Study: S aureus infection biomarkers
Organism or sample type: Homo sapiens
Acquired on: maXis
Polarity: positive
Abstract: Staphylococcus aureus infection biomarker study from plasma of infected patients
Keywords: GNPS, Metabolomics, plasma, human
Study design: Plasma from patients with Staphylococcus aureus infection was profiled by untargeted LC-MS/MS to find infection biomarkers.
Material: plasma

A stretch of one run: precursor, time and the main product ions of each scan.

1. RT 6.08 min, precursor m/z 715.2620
184.0736:9 309.1224:9 325.1178:13 327.1288:14 351.1327:16 353.1132:20 511.1677:43 512.1736:10 637.2277:8 715.2634:100

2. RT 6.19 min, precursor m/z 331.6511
163.0876:23 211.0859:24 225.1040:51 226.1118:22 239.1178:56 240.1234:21 241.1351:23 271.1066:24 271.1476:28 313.1589:100

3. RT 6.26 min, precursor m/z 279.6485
104.1090:29 125.0005:62 136.9303:20 154.9447:29 172.9509:20 184.0734:100 190.9637:39 198.9704:28 216.9770:36 240.1005:16

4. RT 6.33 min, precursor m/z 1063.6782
104.1074:24 184.0740:44 502.3311:6 520.3425:100 521.3461:27 522.3492:5 542.3245:12 544.3425:92 545.3463:26 1063.6781:21

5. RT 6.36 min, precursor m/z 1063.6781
104.1072:36 184.0736:62 483.2503:26 520.3430:100 521.3469:25 542.3250:51 543.3272:18 544.3425:82 545.3464:26 1063.6760:11

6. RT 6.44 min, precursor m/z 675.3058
184.0760:12 241.1338:11 255.1138:26 313.1567:100 314.1591:21 327.1711:95 328.1750:20 469.1974:21 471.2155:17 675.3051:41

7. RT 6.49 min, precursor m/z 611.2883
173.0646:5 184.0740:33 189.0752:6 255.1220:5 311.1405:100 312.1400:24 313.1552:15 314.1513:11 537.2518:5 611.2889:45

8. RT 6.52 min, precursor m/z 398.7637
107.0831:8 124.9998:9 163.0145:28 184.0734:72 296.2953:7 319.1984:23 331.2158:14 337.2045:100 338.2117:15 355.2130:7

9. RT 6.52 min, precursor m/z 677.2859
104.1079:8 184.0731:30 188.0730:9 255.1140:7 297.0888:8 313.1556:100 314.1582:19 329.1150:16 349.2376:8 527.2209:5

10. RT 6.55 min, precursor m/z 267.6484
104.1083:47 124.9972:19 136.9305:25 154.9408:21 172.9524:22 184.0746:100 190.9646:77 198.9677:33 216.9772:63 228.9812:34

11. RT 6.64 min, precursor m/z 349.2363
119.0859:7 134.0327:6 134.0624:6 145.1014:7 159.0856:14 165.0903:7 206.0898:6 209.1131:13 223.1214:7 349.2383:100

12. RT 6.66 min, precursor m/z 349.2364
125.0038:7 133.1045:5 145.1075:6 163.1098:7 167.9989:6 173.1022:7 184.0764:12 308.2548:7 309.2498:5 349.2359:100

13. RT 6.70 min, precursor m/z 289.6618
125.0006:29 184.0738:44 188.9277:29 196.9324:18 214.9405:61 232.9502:12 240.0974:22 256.0045:100 272.9956:18 274.0136:34

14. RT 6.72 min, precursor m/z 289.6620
104.1096:20 124.9995:39 184.0741:60 188.9258:28 214.9427:100 231.9294:22 232.9511:21 240.0995:19 256.0044:65 274.0179:27

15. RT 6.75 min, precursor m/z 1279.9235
104.1060:7 184.0740:100 185.0782:6 504.3488:2 522.3593:32 523.3664:11 758.5743:24 759.5775:12 760.5854:3 1279.9235:6

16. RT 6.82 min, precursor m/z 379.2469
124.9987:11 137.1311:8 163.0135:5 184.0761:59 209.1176:16 210.1168:5 339.2165:7 347.2202:11 349.2277:8 379.2475:100

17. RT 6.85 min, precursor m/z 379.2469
86.0993:3 108.0930:3 119.0861:3 137.0639:3 184.0732:34 240.1035:3 243.0624:3 262.2542:4 347.2231:5 379.2484:100

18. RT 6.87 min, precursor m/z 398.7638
125.0011:13 163.0173:18 181.0274:9 184.0747:28 319.1970:23 320.2023:9 331.2169:12 337.2062:100 338.2069:12 355.2179:9

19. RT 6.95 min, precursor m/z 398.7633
86.0980:7 124.9993:16 137.0608:7 163.0141:14 184.0751:39 319.1965:30 331.2116:12 337.2050:100 338.2076:33 355.2198:11

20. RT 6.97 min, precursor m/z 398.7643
86.0956:6 124.9972:5 163.0156:19 184.0738:21 216.9788:8 313.2049:7 319.1953:29 331.2152:12 337.2042:100 338.2101:19

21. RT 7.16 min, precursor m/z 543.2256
184.0724:100 187.0894:14 201.1062:13 255.1159:17 312.1330:15 337.2065:13 478.3195:16 483.2479:13 485.2666:13 543.2280:18

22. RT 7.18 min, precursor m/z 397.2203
86.1004:8 124.9994:15 163.0140:14 184.0737:31 319.1935:20 331.2149:14 337.2051:100 338.2101:29 355.2198:10 397.2157:19

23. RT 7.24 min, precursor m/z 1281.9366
104.1073:5 184.0733:100 185.0762:6 506.3623:3 524.3726:44 525.3760:12 758.5723:37 759.5743:18 760.5815:5 1281.9382:13

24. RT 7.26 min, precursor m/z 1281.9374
104.1070:4 184.0735:100 185.0766:5 506.3631:2 524.3719:42 525.3739:11 758.5723:31 759.5735:14 760.5781:5 1281.9423:9

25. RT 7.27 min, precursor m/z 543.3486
104.1069:27 133.0845:4 146.9813:28 184.0730:53 337.2023:6 341.3035:16 443.2527:5 487.1884:4 487.2807:100 488.2855:7

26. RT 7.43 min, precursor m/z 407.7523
124.9984:35 163.0178:36 177.0198:11 181.0264:10 184.0733:100 185.0110:17 189.0084:23 262.2478:13 333.1587:11 334.1680:14

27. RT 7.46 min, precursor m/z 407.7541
109.1053:12 124.9997:22 163.0149:62 171.0279:12 179.0359:11 181.0242:19 184.0728:100 189.0056:11 334.1645:15 335.1704:26

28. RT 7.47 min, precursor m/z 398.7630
125.0012:17 163.0160:19 184.0721:24 216.9764:7 313.2044:10 319.1973:26 331.2146:13 337.2042:100 338.2088:15 355.2151:5

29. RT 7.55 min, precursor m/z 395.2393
125.0001:5 163.0176:4 184.0717:38 185.0777:4 262.2526:7 264.2667:5 303.1791:6 337.2022:12 339.1692:4 395.2406:100

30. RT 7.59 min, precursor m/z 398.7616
125.0000:16 163.0169:15 184.0729:21 198.9697:5 319.1924:22 331.2132:17 337.2058:100 338.2085:19 355.2131:11 360.2234:5

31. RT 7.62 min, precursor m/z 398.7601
124.9986:15 163.0118:13 184.0735:35 216.9801:9 313.2101:8 319.1941:21 331.2142:13 337.2043:100 338.2113:15 339.2176:9

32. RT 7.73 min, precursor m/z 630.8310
89.0586:10 133.0841:29 147.0473:11 163.0786:14 177.1119:19 184.0726:100 207.1040:9 251.1342:10 299.0612:19 491.3711:15

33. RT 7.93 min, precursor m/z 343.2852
86.0954:15 98.9837:6 124.9993:25 163.0229:5 184.0709:100 264.2704:37 265.2786:5

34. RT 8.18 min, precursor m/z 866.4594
115.0763:7 119.0503:14 133.0841:28 147.0477:13 159.0999:8 177.1116:21 184.0727:100 189.0961:8 207.1037:16 251.1297:8

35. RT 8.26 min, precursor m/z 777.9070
119.0512:7 133.0852:13 146.9816:33 147.0469:6 184.0730:100 207.1043:8 575.5033:10 597.4828:28 598.4962:7 721.4799:15

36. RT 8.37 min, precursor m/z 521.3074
104.1095:10 184.0721:100 185.0779:7 195.0632:22 197.0757:6 223.0591:11 241.0712:5 465.2406:10 467.2611:13 521.3048:57

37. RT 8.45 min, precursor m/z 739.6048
146.9807:3 184.0725:100 185.0769:6 341.2980:3 381.2964:80 382.2993:17 383.2865:2 599.5018:3 600.5032:2 601.5244:3

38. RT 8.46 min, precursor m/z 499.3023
119.0869:3 184.0725:17 185.0704:4 195.0656:8 221.0441:3 262.2517:6 479.2799:3 496.3341:3 497.2894:8 499.2999:100

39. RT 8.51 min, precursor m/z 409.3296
86.0978:10 124.9984:18 151.0679:9 174.9902:12 177.0883:14 184.0735:100 185.0753:11 189.0055:19 191.0034:11 264.2697:29

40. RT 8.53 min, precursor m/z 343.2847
98.9858:9 104.1010:8 124.9988:12 136.1141:5 184.0726:100 262.2538:15 264.2632:19 284.3033:9

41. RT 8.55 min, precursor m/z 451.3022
125.0001:7 135.1180:4 184.0710:18 189.0106:5 228.0400:4 235.0636:4 339.1752:29 340.1833:6 451.3015:100

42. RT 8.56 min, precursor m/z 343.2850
86.0978:6 125.0026:9 131.0865:12 133.1017:7 147.1162:7 159.1200:8 184.0725:100 201.1652:6 262.2540:16 264.2676:29

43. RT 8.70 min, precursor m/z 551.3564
184.0753:11 399.2009:5 493.2735:4 495.2980:5 496.2910:5 549.3451:9 551.3552:100

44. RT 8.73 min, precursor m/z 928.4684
119.0518:15 133.0854:25 144.0733:13 159.1020:12 177.1114:12 184.0710:100 189.0942:12 207.1041:19 305.9826:25 928.4662:69

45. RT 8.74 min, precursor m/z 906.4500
119.0511:10 133.0860:34 147.0469:15 163.0793:14 177.1107:13 184.0726:100 189.0938:10 207.1049:15 305.9809:31 906.4496:100

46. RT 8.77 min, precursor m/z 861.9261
89.0595:4 133.0848:10 144.0757:4 147.0465:3 166.0889:3 177.1109:5 184.0725:100 185.0762:6 207.1037:5 861.9220:74

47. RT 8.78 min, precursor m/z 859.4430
133.0855:15 147.0469:5 159.1013:5 163.0780:6 177.1114:8 184.0726:100 185.0768:8 207.1045:8 251.1295:4 856.5664:5

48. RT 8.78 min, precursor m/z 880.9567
133.0864:20 147.0463:9 159.1019:5 163.0753:5 177.1127:9 184.0729:100 185.0777:8 207.1002:5 251.1298:6 305.9818:12

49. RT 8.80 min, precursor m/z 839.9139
133.0861:7 147.0456:3 163.0794:4 177.1099:3 184.0727:100 185.0768:9 186.0752:3 655.4896:3 779.4822:2 839.9115:30

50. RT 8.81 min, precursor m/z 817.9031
133.0846:5 146.9805:2 184.0723:100 185.0755:9 186.0781:2 207.1007:2 757.5146:2 817.8974:28

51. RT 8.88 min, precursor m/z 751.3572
119.0501:6 133.0853:8 163.0788:6 184.0728:100 185.0744:14 361.2701:17 362.2764:7 387.2906:6 392.2894:6 751.3611:25

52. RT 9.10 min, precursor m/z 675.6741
135.1155:6 149.1317:5 184.0728:100 185.0754:7 254.2490:5 303.3028:15 321.3138:20 322.3170:8 338.3411:92 339.3444:25

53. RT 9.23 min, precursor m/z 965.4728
119.0513:6 133.0843:20 147.0464:9 177.1125:10 184.0716:11 188.1037:6 189.0956:7 207.1042:8 251.1295:9 965.4755:100

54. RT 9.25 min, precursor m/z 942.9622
133.0846:10 147.0467:4 163.0788:2 177.1104:5 184.0736:4 188.0999:4 207.1042:4 251.1295:3 940.9765:2 942.9587:100

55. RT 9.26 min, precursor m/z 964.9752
89.0597:18 119.0505:14 133.0854:49 147.0482:16 177.1122:18 184.0743:26 189.0959:13 207.1019:26 251.1298:17 964.9710:100

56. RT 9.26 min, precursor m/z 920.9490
115.0753:3 119.0515:5 133.0856:12 147.0449:3 163.0782:3 177.1113:5 184.0710:7 189.0919:3 207.1022:5 920.9437:100

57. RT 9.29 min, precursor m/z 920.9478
89.0601:6 133.0851:17 147.0454:8 163.0776:6 166.0877:4 177.1112:8 184.0718:9 207.1043:7 251.1306:6 920.9448:100

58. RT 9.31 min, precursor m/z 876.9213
119.0528:2 133.0860:6 147.0484:2 177.1110:4 184.0721:22 185.0757:2 189.0940:3 207.1028:4 251.1292:2 876.9213:100

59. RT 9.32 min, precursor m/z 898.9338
119.0526:8 133.0847:17 147.0472:15 163.0768:11 177.1099:14 184.0728:45 189.0960:8 207.1053:16 251.1309:13 898.9300:100

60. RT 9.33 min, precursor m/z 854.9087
89.0601:2 133.0849:6 144.0767:2 147.0464:4 163.0776:2 177.1122:2 184.0726:23 207.1045:3 251.1315:3 854.9074:100
